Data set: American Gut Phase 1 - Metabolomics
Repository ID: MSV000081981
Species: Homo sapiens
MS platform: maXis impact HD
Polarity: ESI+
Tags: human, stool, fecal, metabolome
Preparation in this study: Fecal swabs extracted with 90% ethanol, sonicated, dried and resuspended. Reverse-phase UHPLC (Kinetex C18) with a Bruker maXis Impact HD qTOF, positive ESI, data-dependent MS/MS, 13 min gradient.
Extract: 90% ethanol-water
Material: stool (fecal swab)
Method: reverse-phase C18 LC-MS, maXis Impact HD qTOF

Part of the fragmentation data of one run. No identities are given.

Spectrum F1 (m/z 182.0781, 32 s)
91.0547 ... 44 | 95.0512 ... 11 | 118.0644 ... 10 | 119.0492 ... 168 | 120.0524 ... 11 | 121.0624 ... 10 | 123.0442 ... 282 | 136.0759 ... 999 | 137.0788 ... 47 | 147.0436 ... 101 | 165.0549 ... 759 | 166.0591 ... 39 | 182.0813 ... 574

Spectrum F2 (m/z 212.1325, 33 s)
98.0591 ... 19 | 116.0693 ... 11 | 122.0955 ... 14 | 125.0727 ... 49 | 167.1182 ... 114 | 193.1014 ... 12 | 195.1131 ... 999 | 196.1171 ... 93 | 197.1196 ... 12

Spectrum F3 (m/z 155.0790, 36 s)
83.0459 ... 67 | 110.0707 ... 51 | 127.0843 ... 60 | 130.9760 ... 102 | 149.9889 ... 56 | 155.0818 ... 999

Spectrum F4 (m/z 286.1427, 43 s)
85.0251 ... 53 | 116.0703 ... 62 | 124.0767 ... 60 | 126.0520 ... 88 | 126.0934 ... 49 | 128.0726 ... 51 | 130.1049 ... 46 | 132.0685 ... 55 | 136.0603 ... 58 | 142.0769 ... 90 | 152.0569 ... 55 | 153.0398 ... 113 | 153.1017 ... 55 | 155.0830 ... 53 | 166.0760 ... 88 | 170.9922 ... 51 | 172.0748 ... 106 | 173.0613 ... 74 | 173.0986 ... 60 | 188.9837 ... 58 | 191.0875 ... 60 | 198.0851 ... 76 | 234.1099 ... 67 | 252.0925 ... 62 | 255.1235 ... 65 | 279.1294 ... 51 | 284.1267 ... 58 | 286.1462 ... 999

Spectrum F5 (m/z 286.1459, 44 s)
116.0740 ... 180 | 129.1067 ... 86 | 139.0875 ... 86 | 143.0808 ... 183 | 152.0753 ... 95 | 153.0389 ... 195 | 156.0786 ... 83 | 171.0756 ... 92 | 173.0903 ... 68 | 174.1136 ... 139 | 177.9820 ... 121 | 183.0773 ... 83 | 186.0694 ... 71 | 187.0683 ... 106 | 189.0035 ... 112 | 207.0200 ... 77 | 214.9648 ... 83 | 222.0946 ... 83 | 222.8663 ... 83 | 223.1036 ... 106 | 229.0855 ... 121 | 246.0237 ... 83 | 246.1459 ... 74 | 264.0985 ... 74 | 266.1837 ... 68 | 270.1082 ... 83 | 284.1652 ... 98 | 286.1442 ... 999

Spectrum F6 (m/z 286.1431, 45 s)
116.0730 ... 55 | 129.0647 ... 38 | 129.1072 ... 38 | 132.0638 ... 123 | 136.0095 ... 35 | 138.0509 ... 41 | 153.0383 ... 113 | 153.0715 ... 55 | 171.0776 ... 73 | 171.1474 ... 35 | 173.0574 ... 42 | 185.0603 ... 33 | 189.0069 ... 32 | 192.9471 ... 36 | 201.0937 ... 42 | 207.0187 ... 51 | 208.1429 ... 55 | 223.1405 ... 46 | 225.0768 ... 48 | 227.0743 ... 36 | 229.0905 ... 61 | 229.1187 ... 38 | 243.0244 ... 36 | 257.1344 ... 42 | 268.1225 ... 35 | 270.0655 ... 41 | 284.0857 ... 55 | 286.1449 ... 999

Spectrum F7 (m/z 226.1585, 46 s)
84.0819 ... 48 | 86.0955 ... 47 | 88.0376 ... 62 | 94.0717 ... 42 | 98.0620 ... 35 | 99.0470 ... 48 | 125.0684 ... 112 | 126.0699 ... 45 | 128.0697 ... 127 | 133.0332 ... 35 | 141.0507 ... 32 | 151.0793 ... 38 | 154.0729 ... 85 | 157.0722 ... 27 | 159.9679 ... 43 | 161.0536 ... 37 | 167.0900 ... 60 | 175.1188 ... 53 | 181.1340 ... 130 | 181.9442 ... 28 | 204.9851 ... 32 | 209.1289 ... 754 | 210.1364 ... 35 | 226.1553 ... 999

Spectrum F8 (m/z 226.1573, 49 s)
81.0584 ... 33 | 84.0835 ... 52 | 85.0839 ... 48 | 90.9764 ... 31 | 113.0576 ... 48 | 118.9653 ... 34 | 123.0933 ... 44 | 125.0695 ... 180 | 128.0785 ... 59 | 130.0699 ... 48 | 139.0510 ... 89 | 145.0913 ... 47 | 147.0840 ... 48 | 154.0782 ... 39 | 155.0845 ... 48 | 166.0854 ... 64 | 180.1135 ... 47 | 181.1328 ... 27 | 195.0319 ... 42 | 209.0878 ... 41 | 209.1284 ... 653 | 223.1282 ... 39 | 226.1557 ... 999

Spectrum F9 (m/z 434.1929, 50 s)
127.0883 ... 127 | 146.1646 ... 88 | 159.0610 ... 191 | 165.0871 ... 97 | 169.0452 ... 91 | 189.0114 ... 85 | 189.1246 ... 88 | 197.0951 ... 94 | 200.1768 ... 79 | 202.0638 ... 91 | 241.0786 ... 61 | 256.0721 ... 67 | 257.1127 ... 118 | 262.1474 ... 106 | 273.1407 ... 76 | 301.0709 ... 73 | 303.0437 ... 67 | 304.0219 ... 85 | 318.0607 ... 85 | 334.9891 ... 64 | 352.1562 ... 97 | 357.2285 ... 67 | 360.8649 ... 76 | 373.1631 ... 133 | 416.1733 ... 64 | 417.1585 ... 76 | 419.2122 ... 79 | 434.1903 ... 999

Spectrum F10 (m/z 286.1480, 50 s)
110.0333 ... 42 | 111.0928 ... 39 | 117.0779 ... 45 | 118.0299 ... 41 | 120.0644 ... 45 | 121.0771 ... 41 | 129.0954 ... 47 | 133.0608 ... 36 | 152.0578 ... 44 | 153.0380 ... 142 | 154.0475 ... 48 | 162.0177 ... 65 | 165.0706 ... 65 | 175.0249 ... 36 | 175.0969 ... 44 | 175.1200 ... 36 | 181.0654 ... 53 | 201.0549 ... 47 | 203.0886 ... 48 | 215.1073 ... 44 | 224.0828 ... 45 | 226.0347 ... 51 | 226.9979 ... 48 | 230.0883 ... 51 | 241.0516 ... 38 | 267.0808 ... 48 | 268.1629 ... 38 | 286.1445 ... 999

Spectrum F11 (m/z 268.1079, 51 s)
78.9661 ... 26 | 84.0865 ... 27 | 89.0579 ... 41 | 93.0554 ... 26 | 118.0815 ... 29 | 119.0372 ... 37 | 120.0391 ... 23 | 136.0607 ... 122 | 137.0447 ... 999 | 137.8990 ... 20 | 152.0611 ... 24 | 154.0270 ... 33 | 154.1239 ... 27 | 155.0769 ... 26 | 170.0670 ... 49 | 182.9940 ... 27 | 188.9884 ... 42 | 190.0154 ... 26 | 195.0731 ... 32 | 202.1708 ... 36 | 252.9762 ... 32 | 260.1279 ... 33 | 261.1572 ... 33 | 268.1051 ... 104

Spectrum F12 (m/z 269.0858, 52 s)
104.9940 ... 26 | 124.0414 ... 37 | 126.0716 ... 23 | 127.0862 ... 107 | 136.0617 ... 243 | 137.0447 ... 999 | 137.1095 ... 32 | 138.0347 ... 43 | 138.0472 ... 59 | 141.0595 ... 42 | 151.1476 ... 21 | 152.0549 ... 98 | 153.0412 ... 183 | 154.0282 ... 25 | 154.0917 ... 26 | 155.0811 ... 37 | 156.0771 ... 84 | 173.0858 ... 28 | 188.0796 ... 27 | 189.0611 ... 23 | 199.1113 ... 31 | 207.0079 ... 32 | 223.1083 ... 24 | 242.1197 ... 38 | 251.1000 ... 46 | 267.0883 ... 32 | 267.1391 ... 49 | 269.0866 ... 115

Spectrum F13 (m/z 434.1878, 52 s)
116.0704 ... 59 | 125.0104 ... 83 | 139.1102 ... 62 | 146.1656 ... 70 | 169.0966 ... 172 | 176.0344 ... 81 | 182.1313 ... 110 | 199.0331 ... 59 | 201.0696 ... 70 | 207.9903 ... 78 | 224.0948 ... 64 | 229.1247 ... 64 | 249.0831 ... 78 | 262.0644 ... 67 | 264.1254 ... 62 | 266.1026 ... 70 | 270.1416 ... 70 | 272.1491 ... 70 | 275.1017 ... 62 | 276.0865 ... 59 | 291.1884 ... 86 | 306.1185 ... 72 | 320.1256 ... 81 | 334.0981 ... 67 | 390.1235 ... 62 | 407.2046 ... 70 | 428.6855 ... 78 | 434.1893 ... 999

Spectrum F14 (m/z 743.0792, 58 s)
112.0508 ... 72 | 122.0555 ... 223 | 144.0639 ... 69 | 159.0003 ... 97 | 192.0635 ... 82 | 200.0493 ... 104 | 205.1009 ... 69 | 211.0608 ... 72 | 239.0390 ... 69 | 280.9507 ... 113 | 307.0408 ... 104 | 324.1232 ... 75 | 329.0284 ... 88 | 367.0480 ... 79 | 407.1539 ... 69 | 478.1505 ... 69 | 480.1650 ... 69 | 512.0413 ... 97 | 532.9835 ... 116 | 533.8812 ... 79 | 544.1238 ... 69 | 577.2330 ... 94 | 642.9664 ... 119 | 644.0086 ... 999 | 645.0156 ... 163 | 651.1627 ... 72 | 657.9682 ... 110 | 664.0440 ... 88

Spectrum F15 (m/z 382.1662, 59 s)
84.9585 ... 56 | 100.0747 ... 63 | 110.0650 ... 61 | 117.9866 ... 80 | 126.0532 ... 71 | 138.0213 ... 156 | 147.0740 ... 56 | 150.0582 ... 56 | 156.0353 ... 56 | 174.0439 ... 134 | 184.0288 ... 431 | 188.9818 ... 76 | 202.0387 ... 999 | 202.0717 ... 105 | 220.0524 ... 436 | 221.0582 ... 83 | 227.0619 ... 85 | 234.1331 ... 73 | 247.0631 ... 95 | 283.0992 ... 734 | 284.0970 ... 85 | 286.1459 ... 129 | 288.1078 ... 68 | 301.1038 ... 412 | 304.1032 ... 76 | 335.1206 ... 58 | 354.1658 ... 73 | 380.1749 ... 136

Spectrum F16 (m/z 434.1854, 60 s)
127.0837 ... 363 | 129.1020 ... 726 | 153.0376 ... 469 | 156.0688 ... 469 | 156.1504 ... 363 | 184.1127 ... 469 | 188.1114 ... 348 | 192.0632 ... 424 | 200.1806 ... 363 | 201.0684 ... 999 | 204.0844 ... 393 | 212.1593 ... 575 | 239.1478 ... 515 | 239.1936 ... 424 | 258.1459 ... 545 | 265.1241 ... 409 | 272.1218 ... 500 | 289.1700 ... 393 | 323.1566 ... 726 | 324.1083 ... 363 | 326.0533 ... 696 | 335.1128 ... 696 | 348.1559 ... 378 | 380.1458 ... 832 | 394.0798 ... 515 | 396.1700 ... 378 | 411.0842 ... 454 | 432.2492 ... 409

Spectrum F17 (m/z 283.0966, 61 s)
136.9291 ... 66 | 138.0274 ... 45 | 139.0484 ... 76 | 143.1066 ... 64 | 146.0983 ... 66 | 150.0801 ... 62 | 153.0398 ... 199 | 153.1295 ... 81 | 156.0367 ... 104 | 165.1263 ... 64 | 184.0042 ... 53 | 184.0284 ... 435 | 185.0274 ... 47 | 192.0575 ... 45 | 195.0253 ... 47 | 197.0299 ... 72 | 201.9135 ... 45 | 202.0388 ... 999 | 203.0449 ... 72 | 220.0470 ... 484 | 221.0400 ... 66 | 221.1648 ... 45 | 223.1516 ... 78 | 230.1468 ... 53 | 243.0919 ... 38 | 245.8873 ... 85 | 255.1009 ... 74 | 283.0959 ... 117

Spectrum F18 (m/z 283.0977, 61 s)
83.0473 ... 104 | 84.9565 ... 65 | 110.0227 ... 60 | 128.0630 ... 57 | 134.0504 ... 68 | 136.0911 ... 65 | 138.0220 ... 76 | 153.0427 ... 193 | 156.0373 ... 63 | 160.1070 ... 52 | 169.1652 ... 83 | 169.9332 ... 52 | 173.0543 ... 73 | 174.0423 ... 224 | 177.1942 ... 97 | 182.0648 ... 65 | 184.0306 ... 900 | 185.0098 ... 78 | 194.0414 ... 117 | 202.0390 ... 999 | 203.0454 ... 76 | 213.1574 ... 86 | 220.0507 ... 532 | 221.1482 ... 52 | 223.2202 ... 70 | 225.0546 ... 63 | 245.2156 ... 44 | 255.1144 ... 47

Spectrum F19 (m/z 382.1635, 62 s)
103.0418 ... 79 | 118.0880 ... 54 | 120.0757 ... 81 | 153.0812 ... 54 | 164.9364 ... 89 | 174.9924 ... 62 | 183.1812 ... 101 | 184.0306 ... 434 | 184.0960 ... 62 | 185.0345 ... 217 | 185.9627 ... 59 | 202.0386 ... 999 | 218.0643 ... 54 | 220.0486 ... 330 | 221.0492 ... 113 | 232.0877 ... 64 | 239.9476 ... 84 | 243.0643 ... 67 | 261.1453 ... 94 | 283.0936 ... 905 | 284.1034 ... 160 | 284.2577 ... 59 | 286.1423 ... 113 | 301.1095 ... 237 | 302.0927 ... 62 | 302.1371 ... 67 | 331.2222 ... 62 | 345.1641 ... 69

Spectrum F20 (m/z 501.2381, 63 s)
120.0790 ... 111 | 176.0170 ... 82 | 178.0549 ... 82 | 189.0947 ... 134 | 193.0001 ... 102 | 204.0355 ... 125 | 222.0434 ... 160 | 223.0566 ... 90 | 240.0517 ... 192 | 243.0434 ... 99 | 244.1347 ... 90 | 271.0965 ... 137 | 276.0875 ... 96 | 283.1125 ... 99 | 302.9507 ... 96 | 303.1022 ... 993 | 316.1133 ... 99 | 318.0906 ... 102 | 320.8788 ... 93 | 321.1132 ... 999 | 321.2199 ... 82 | 322.1221 ... 227 | 402.1701 ... 615 | 403.1883 ... 250 | 404.1777 ... 137 | 463.2055 ... 96 | 471.0535 ... 93 | 479.0542 ... 122

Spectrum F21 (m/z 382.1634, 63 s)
88.0403 ... 31 | 88.8822 ... 42 | 143.0788 ... 39 | 156.0321 ... 116 | 165.0654 ... 30 | 166.0878 ... 27 | 174.0426 ... 30 | 177.1093 ... 30 | 184.0278 ... 265 | 185.0339 ... 33 | 192.0470 ... 36 | 196.0390 ... 30 | 202.0402 ... 364 | 203.0473 ... 98 | 211.9887 ... 28 | 220.0479 ... 311 | 220.9994 ... 34 | 221.0485 ... 36 | 229.0482 ... 37 | 254.1433 ... 36 | 283.0970 ... 999 | 285.1032 ... 27 | 286.1431 ... 46 | 300.1320 ... 32 | 301.1106 ... 167 | 302.1022 ... 34 | 315.8455 ... 36 | 370.0208 ... 33

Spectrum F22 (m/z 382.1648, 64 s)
140.0383 ... 35 | 140.0704 ... 53 | 156.0282 ... 33 | 174.0369 ... 50 | 177.0408 ... 39 | 184.0289 ... 544 | 185.0298 ... 41 | 202.0399 ... 785 | 202.1589 ... 42 | 203.0436 ... 39 | 206.0392 ... 35 | 212.0783 ... 37 | 213.0462 ... 53 | 220.0502 ... 273 | 224.1642 ... 41 | 245.1156 ... 33 | 265.1035 ... 56 | 283.0975 ... 999 | 283.2841 ... 32 | 284.1017 ... 117 | 285.1226 ... 34 | 286.1432 ... 48 | 291.1013 ... 53 | 301.0718 ... 34 | 301.1068 ... 317 | 331.2347 ... 38 | 349.1423 ... 37 | 370.0143 ... 41

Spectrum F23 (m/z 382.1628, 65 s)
100.0774 ... 54 | 102.9702 ... 92 | 116.0707 ... 49 | 127.1221 ... 48 | 129.1047 ... 41 | 130.0539 ... 46 | 133.0984 ... 60 | 138.0255 ... 65 | 156.0321 ... 122 | 173.0984 ... 54 | 174.0466 ... 73 | 184.0283 ... 474 | 188.1281 ... 52 | 202.0392 ... 985 | 203.0452 ... 111 | 220.0523 ... 430 | 221.0456 ... 52 | 229.1236 ... 45 | 281.0749 ... 45 | 283.0971 ... 999 | 284.0876 ... 78 | 284.1044 ... 129 | 286.1388 ... 165 | 301.1097 ... 535 | 340.6730 ... 56 | 346.1504 ... 46 | 350.1473 ... 45 | 380.1502 ... 46

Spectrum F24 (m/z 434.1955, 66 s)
117.0685 ... 250 | 120.0844 ... 305 | 126.0741 ... 222 | 136.0759 ... 231 | 146.0833 ... 231 | 159.0590 ... 231 | 164.9965 ... 250 | 169.1002 ... 481 | 186.0871 ... 231 | 191.0231 ... 287 | 201.0671 ... 999 | 213.1231 ... 416 | 216.0969 ... 213 | 220.9923 ... 287 | 225.1698 ... 213 | 236.0610 ... 250 | 237.0884 ... 231 | 239.1067 ... 222 | 254.0149 ... 268 | 257.2071 ... 241 | 304.1183 ... 259 | 307.1241 ... 213 | 315.1686 ... 241 | 333.1924 ... 231 | 335.1171 ... 315 | 413.1140 ... 222 | 416.1821 ... 425 | 422.1256 ... 222

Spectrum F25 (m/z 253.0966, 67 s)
95.0852 ... 46 | 100.0736 ... 72 | 104.1101 ... 59 | 110.0745 ... 136 | 132.1039 ... 51 | 136.0620 ... 77 | 137.0456 ... 999 | 137.0923 ... 62 | 154.1222 ... 67 | 167.1166 ... 77 | 167.9150 ... 41 | 182.0811 ... 69 | 192.8998 ... 62 | 205.0400 ... 51 | 224.1561 ... 72 | 236.0408 ... 49 | 236.1046 ... 72 | 237.1027 ... 67

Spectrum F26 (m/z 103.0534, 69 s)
77.0376 ... 49 | 84.9618 ... 22 | 86.0254 ... 28 | 100.0744 ... 23 | 101.0787 ... 28 | 103.0541 ... 999

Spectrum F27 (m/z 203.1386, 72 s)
86.0964 ... 364 | 87.0992 ... 66 | 88.0410 ... 63 | 103.9730 ... 66 | 112.0357 ... 68 | 126.0544 ... 48 | 129.1073 ... 83 | 130.0857 ... 56 | 132.1019 ... 726 | 140.8146 ... 66 | 155.0761 ... 51 | 156.0315 ... 56 | 156.1366 ... 134 | 157.1089 ... 89 | 157.1348 ... 369 | 174.0076 ... 43 | 174.0434 ... 40 | 175.0296 ... 68 | 175.1218 ... 157 | 176.1258 ... 46 | 176.9612 ... 53 | 184.0239 ... 51 | 185.0293 ... 43 | 185.1271 ... 61 | 185.9975 ... 48 | 186.0719 ... 73 | 201.1203 ... 56 | 203.1370 ... 999

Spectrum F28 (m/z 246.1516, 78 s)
85.0392 ... 39 | 86.0603 ... 34 | 86.0976 ... 522 | 87.0571 ... 113 | 116.0689 ... 82 | 130.0529 ... 33 | 132.0659 ... 999 | 133.0722 ... 81 | 141.1022 ... 90 | 142.0859 ... 35 | 145.0597 ... 35 | 148.0637 ... 38 | 174.9749 ... 43 | 175.1234 ... 37 | 176.1260 ... 38 | 182.9964 ... 34 | 183.1095 ... 53 | 185.1292 ... 54 | 187.1099 ... 114 | 188.9903 ... 43 | 200.1359 ... 67 | 201.1261 ... 105 | 204.0810 ... 50 | 211.1097 ... 41 | 212.0916 ... 98 | 217.0344 ... 35 | 228.1458 ... 63 | 229.1239 ... 120

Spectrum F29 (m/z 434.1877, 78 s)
85.0754 ... 62 | 127.0883 ... 56 | 141.0673 ... 50 | 156.0872 ... 72 | 156.1430 ... 91 | 159.0605 ... 56 | 169.0954 ... 161 | 171.1158 ... 83 | 173.0963 ... 54 | 176.0853 ... 52 | 180.1554 ... 89 | 182.8452 ... 58 | 183.1108 ... 76 | 202.0771 ... 70 | 217.0432 ... 56 | 249.0727 ... 54 | 271.1531 ... 58 | 281.1549 ... 64 | 306.1306 ... 64 | 323.1516 ... 140 | 347.3546 ... 206 | 348.1614 ... 60 | 353.9770 ... 68 | 389.1703 ... 91 | 392.1842 ... 111 | 396.1776 ... 97 | 397.1803 ... 66 | 434.1857 ... 999

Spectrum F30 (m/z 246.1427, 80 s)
84.0807 ... 39 | 86.0955 ... 357 | 87.0999 ... 74 | 105.0658 ... 39 | 114.0546 ... 45 | 114.0898 ... 78 | 116.0674 ... 52 | 124.0855 ... 45 | 132.0658 ... 999 | 132.1018 ... 34 | 133.0651 ... 121 | 141.1039 ... 153 | 147.1157 ... 39 | 159.0545 ... 39 | 166.0854 ... 95 | 171.0882 ... 38 | 173.0116 ... 49 | 175.1201 ... 36 | 183.1182 ... 38 | 187.1091 ... 250 | 198.1239 ... 45 | 200.1476 ... 52 | 200.1680 ... 39 | 201.1235 ... 99 | 211.1221 ... 45 | 212.0895 ... 75 | 229.1179 ... 210 | 242.1503 ... 50

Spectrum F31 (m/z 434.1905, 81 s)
99.9846 ... 77 | 117.0569 ... 54 | 140.1568 ... 52 | 145.0236 ... 56 | 157.0968 ... 49 | 159.0560 ... 52 | 169.1001 ... 117 | 189.1197 ... 63 | 201.0626 ... 49 | 204.0051 ... 52 | 210.0728 ... 52 | 213.1257 ... 71 | 239.1854 ... 77 | 244.0837 ... 92 | 257.1975 ... 84 | 273.9853 ... 52 | 323.1643 ... 105 | 343.1649 ... 84 | 368.0266 ... 80 | 368.1754 ... 54 | 392.1706 ... 71 | 393.1742 ... 58 | 398.1980 ... 52 | 416.1775 ... 136 | 432.1728 ... 56 | 432.2034 ... 94 | 432.2448 ... 51 | 434.1859 ... 999

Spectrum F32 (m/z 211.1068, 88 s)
86.0602 ... 42 | 86.0992 ... 45 | 89.0564 ... 74 | 109.1011 ... 72 | 116.0728 ... 74 | 126.0194 ... 48 | 130.0989 ... 138 | 132.9942 ... 93 | 165.0140 ... 58 | 175.0597 ... 61 | 175.0954 ... 80 | 192.0586 ... 53 | 195.1495 ... 56 | 205.1179 ... 93 | 206.9832 ... 50 | 208.0528 ... 87 | 211.1064 ... 999

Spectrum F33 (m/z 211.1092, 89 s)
84.9576 ... 41 | 86.0596 ... 50 | 86.0956 ... 41 | 88.0394 ... 45 | 109.0656 ... 56 | 114.0548 ... 101 | 116.9847 ... 67 | 123.1170 ... 47 | 126.0113 ... 37 | 126.0200 ... 60 | 130.0928 ... 39 | 133.0829 ... 52 | 140.0750 ... 47 | 143.9971 ... 47 | 155.1471 ... 41 | 167.0157 ... 56 | 184.1457 ... 39 | 199.1401 ... 45 | 203.0654 ... 58 | 209.1333 ... 43 | 211.1081 ... 999

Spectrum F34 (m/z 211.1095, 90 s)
86.0997 ... 60 | 110.0731 ... 74 | 114.0526 ... 140 | 116.9670 ... 69 | 117.0524 ... 77 | 128.9824 ... 91 | 160.0622 ... 60 | 167.0775 ... 66 | 169.0123 ... 60 | 175.9651 ... 49 | 179.0318 ... 60 | 179.8829 ... 102 | 192.1084 ... 58 | 195.1223 ... 60 | 211.1055 ... 999

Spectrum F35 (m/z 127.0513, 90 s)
84.9598 ... 137 | 102.9648 ... 84 | 111.0211 ... 49 | 111.0439 ... 86 | 127.0505 ... 999

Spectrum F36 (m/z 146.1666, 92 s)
75.0958 ... 73 | 84.0807 ... 90 | 97.0278 ... 57 | 100.1125 ... 57 | 109.1503 ... 53 | 112.1132 ... 92 | 129.0918 ... 103 | 129.1365 ... 185 | 146.1655 ... 999

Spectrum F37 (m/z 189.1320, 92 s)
84.9604 ... 26 | 86.0606 ... 51 | 86.0979 ... 456 | 87.1019 ... 78 | 101.0612 ... 37 | 121.9720 ... 34 | 132.1030 ... 960 | 143.1180 ... 999 | 144.1231 ... 36 | 148.9645 ... 33 | 149.0306 ... 42 | 171.1070 ... 101 | 175.1177 ... 54

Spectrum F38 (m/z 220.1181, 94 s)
87.0556 ... 54 | 90.0540 ... 301 | 91.0518 ... 54 | 91.0704 ... 70 | 98.0210 ... 67 | 115.0507 ... 64 | 116.0308 ... 72 | 117.0064 ... 77 | 118.0415 ... 62 | 119.0726 ... 77 | 122.0261 ... 62 | 122.0565 ... 685 | 124.0733 ... 106 | 128.0702 ... 95 | 128.1111 ... 59 | 130.9992 ... 77 | 147.0343 ... 64 | 151.1354 ... 100 | 160.0745 ... 57 | 184.0914 ... 113 | 190.9992 ... 85 | 192.0654 ... 95 | 196.0614 ... 62 | 196.9714 ... 80 | 202.1119 ... 304 | 203.1124 ... 51 | 203.1314 ... 70 | 220.1154 ... 999

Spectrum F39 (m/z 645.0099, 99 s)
138.0565 ... 200 | 144.0646 ... 231 | 162.9909 ... 305 | 168.0638 ... 326 | 169.0531 ... 210 | 203.1395 ... 315 | 225.0869 ... 179 | 258.1387 ... 210 | 265.0861 ... 179 | 291.9706 ... 231 | 323.9959 ... 273 | 351.0628 ... 263 | 362.9826 ... 210 | 378.1394 ... 210 | 390.1290 ... 231 | 411.9303 ... 263 | 448.1537 ... 420 | 456.1814 ... 326 | 481.1772 ... 210 | 490.1339 ... 252 | 510.1739 ... 200 | 547.0801 ... 242 | 575.1183 ... 189 | 581.2621 ... 221 | 626.1967 ... 284 | 627.2907 ... 221 | 643.2431 ... 999 | 645.0187 ... 799

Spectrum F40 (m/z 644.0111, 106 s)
128.0424 ... 85 | 142.0258 ... 39 | 168.0677 ... 52 | 175.0259 ... 50 | 204.0816 ... 116 | 210.9290 ... 62 | 233.0998 ... 58 | 258.0616 ... 45 | 306.0843 ... 35 | 341.1140 ... 39 | 349.9407 ... 54 | 427.2148 ... 68 | 468.9806 ... 56 | 479.0863 ... 58 | 485.2012 ... 68 | 504.9718 ... 45 | 511.2023 ... 37 | 546.1079 ... 43 | 567.3632 ... 87 | 576.1525 ... 50 | 594.9762 ... 50 | 606.6011 ... 52 | 613.2507 ... 41 | 624.2076 ... 37 | 640.9686 ... 39 | 641.5043 ... 89 | 642.1326 ... 37 | 644.0088 ... 999

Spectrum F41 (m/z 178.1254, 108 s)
91.0548 ... 135 | 114.9716 ... 77 | 116.0909 ... 88 | 119.0507 ... 226 | 120.0538 ... 66 | 132.0327 ... 82 | 138.0241 ... 56 | 138.9307 ... 45 | 152.0746 ... 82 | 178.1230 ... 999

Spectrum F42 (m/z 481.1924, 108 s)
147.1091 ... 66 | 161.1077 ... 61 | 187.0742 ... 58 | 193.1066 ... 42 | 220.1222 ... 58 | 228.9627 ... 71 | 229.8243 ... 42 | 240.1084 ... 71 | 260.1021 ... 50 | 273.0716 ... 48 | 274.0233 ... 74 | 276.0688 ... 45 | 277.1284 ... 69 | 291.0226 ... 42 | 299.1588 ... 50 | 307.0967 ... 63 | 312.1032 ... 50 | 362.0744 ... 77 | 385.1633 ... 66 | 397.1152 ... 45 | 454.8429 ... 53 | 462.1895 ... 50 | 463.4525 ... 53 | 481.1905 ... 999

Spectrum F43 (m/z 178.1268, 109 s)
100.0773 ... 95 | 119.0512 ... 58 | 120.0551 ... 104 | 121.0654 ... 98 | 145.0895 ... 78 | 149.0204 ... 81 | 158.0493 ... 98 | 158.9661 ... 87 | 161.1059 ... 52 | 162.8113 ... 55 | 178.1228 ... 999

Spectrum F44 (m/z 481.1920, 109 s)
136.0744 ... 60 | 143.0791 ... 55 | 145.0510 ... 91 | 199.0889 ... 66 | 204.0906 ... 95 | 206.9521 ... 62 | 222.1402 ... 89 | 238.0028 ... 77 | 242.0705 ... 64 | 264.1223 ... 53 | 277.1313 ... 62 | 287.0631 ... 53 | 308.1442 ... 66 | 337.1530 ... 60 | 347.1273 ... 64 | 382.6614 ... 69 | 392.6588 ... 53 | 405.4241 ... 64 | 410.1296 ... 66 | 427.1147 ... 66 | 446.6664 ... 55 | 463.1888 ... 58 | 466.2445 ... 58 | 467.1593 ... 53 | 475.4193 ... 53 | 478.1851 ... 60 | 479.2235 ... 95 | 481.1880 ... 999

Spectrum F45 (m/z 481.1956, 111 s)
115.0384 ... 65 | 127.0540 ... 77 | 129.1022 ... 74 | 157.0569 ... 67 | 161.0701 ... 60 | 182.0535 ... 77 | 195.1139 ... 67 | 230.1327 ... 67 | 245.0316 ... 62 | 262.0949 ... 79 | 317.1426 ... 74 | 343.0741 ... 55 | 349.1572 ... 82 | 360.1707 ... 89 | 372.0862 ... 58 | 378.1177 ... 55 | 411.1391 ... 74 | 419.6765 ... 65 | 426.1826 ... 60 | 435.9930 ... 70 | 437.1799 ... 79 | 455.9742 ... 58 | 460.7940 ... 84 | 465.1255 ... 55 | 472.1489 ... 58 | 478.7082 ... 77 | 479.2431 ... 58 | 481.1944 ... 999

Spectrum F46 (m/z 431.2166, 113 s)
75.0531 ... 112 | 86.0586 ... 126 | 109.0775 ... 86 | 123.0717 ... 86 | 150.0688 ... 106 | 152.0799 ... 267 | 153.0855 ... 121 | 168.0430 ... 123 | 173.1008 ... 149 | 174.0954 ... 98 | 176.0820 ... 95 | 189.0975 ... 95 | 254.1074 ... 172 | 264.1358 ... 92 | 272.1233 ... 109 | 293.1534 ... 103 | 311.1388 ... 103 | 311.1698 ... 178 | 318.1549 ... 92 | 327.1686 ... 123 | 330.1421 ... 95 | 335.1788 ... 95 | 370.6870 ... 92 | 389.1873 ... 95 | 395.1582 ... 89 | 414.1037 ... 95 | 429.1877 ... 103 | 431.2128 ... 999

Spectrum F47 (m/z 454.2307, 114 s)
114.0529 ... 91 | 129.1403 ... 94 | 153.0404 ... 82 | 156.0800 ... 109 | 171.0776 ... 124 | 175.0891 ... 88 | 187.1060 ... 236 | 201.1232 ... 215 | 204.0888 ... 197 | 211.1083 ... 145 | 212.1316 ... 106 | 215.1305 ... 94 | 245.1293 ... 91 | 251.1417 ... 85 | 268.1309 ... 118 | 290.1644 ... 82 | 299.1594 ... 85 | 309.1573 ... 91 | 332.1794 ... 94 | 334.1629 ... 88 | 357.1712 ... 188 | 361.1713 ... 94 | 368.1848 ... 91 | 383.1955 ... 88 | 434.2157 ... 88 | 451.7138 ... 124 | 452.2273 ... 118 | 454.2281 ... 999

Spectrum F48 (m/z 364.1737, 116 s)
86.0657 ... 137 | 86.0993 ... 124 | 110.0720 ... 117 | 116.0658 ... 107 | 132.1044 ... 111 | 153.0451 ... 137 | 158.1003 ... 101 | 162.0594 ... 104 | 170.0977 ... 101 | 186.1173 ... 107 | 197.1035 ... 201 | 203.0681 ... 114 | 210.1177 ... 121 | 215.1481 ... 154 | 218.0042 ... 121 | 229.1180 ... 429 | 231.0612 ... 184 | 232.0656 ... 104 | 244.9266 ... 114 | 245.1470 ... 171 | 281.1524 ... 469 | 289.3355 ... 117 | 299.1469 ... 278 | 312.0764 ... 124 | 321.7749 ... 111 | 329.1568 ... 194 | 362.2544 ... 171 | 364.1712 ... 999

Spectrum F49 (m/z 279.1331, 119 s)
86.0593 ... 42 | 86.0950 ... 47 | 88.0222 ... 39 | 91.0570 ... 37 | 102.0491 ... 41 | 110.0703 ... 78 | 116.0688 ... 115 | 120.0811 ... 999 | 121.0803 ... 176 | 123.0460 ... 70 | 130.0807 ... 39 | 132.0634 ... 818 | 133.0696 ... 53 | 136.0728 ... 189 | 170.0604 ... 39 | 174.9955 ... 58 | 193.0920 ... 37 | 200.0607 ... 44 | 205.1024 ... 62 | 209.1332 ... 41 | 220.0995 ... 58 | 222.0786 ... 55 | 226.1318 ... 51 | 245.0758 ... 55 | 255.0119 ... 44 | 260.1238 ... 39 | 262.1062 ... 65 | 279.1319 ... 574

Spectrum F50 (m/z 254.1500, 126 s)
84.0454 ... 33 | 99.0442 ... 19 | 106.0492 ... 17 | 111.0850 ... 21 | 112.0760 ... 22 | 125.0718 ... 24 | 129.0999 ... 20 | 143.1191 ... 23 | 163.0868 ... 19 | 167.1169 ... 99 | 168.1232 ... 19 | 170.0199 ... 20 | 175.1181 ... 24 | 179.9314 ... 22 | 182.0638 ... 20 | 185.0807 ... 19 | 194.1279 ... 71 | 195.0218 ... 29 | 195.1142 ... 999 | 196.1166 ... 144 | 210.0491 ... 33 | 210.1092 ... 26 | 212.1337 ... 31 | 213.1368 ... 24 | 229.0829 ... 29 | 232.1145 ... 68 | 237.1385 ... 26 | 254.1476 ... 733

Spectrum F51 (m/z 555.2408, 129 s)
112.0879 ... 64 | 132.0679 ... 48 | 136.0613 ... 999 | 137.0648 ... 105 | 143.0798 ... 50 | 161.0659 ... 51 | 171.0759 ... 44 | 173.0945 ... 67 | 198.1199 ... 47 | 202.0690 ... 47 | 225.0884 ... 108 | 229.1192 ... 42 | 244.1175 ... 80 | 262.1312 ... 70 | 286.1410 ... 68 | 287.1451 ... 48 | 296.1273 ... 51 | 351.1510 ... 48 | 383.1917 ... 181 | 399.1906 ... 42 | 400.1781 ... 61 | 419.7242 ... 44 | 422.1639 ... 72 | 440.1838 ... 52 | 456.2068 ... 49 | 539.2061 ... 59 | 553.2551 ... 173 | 555.2456 ... 332
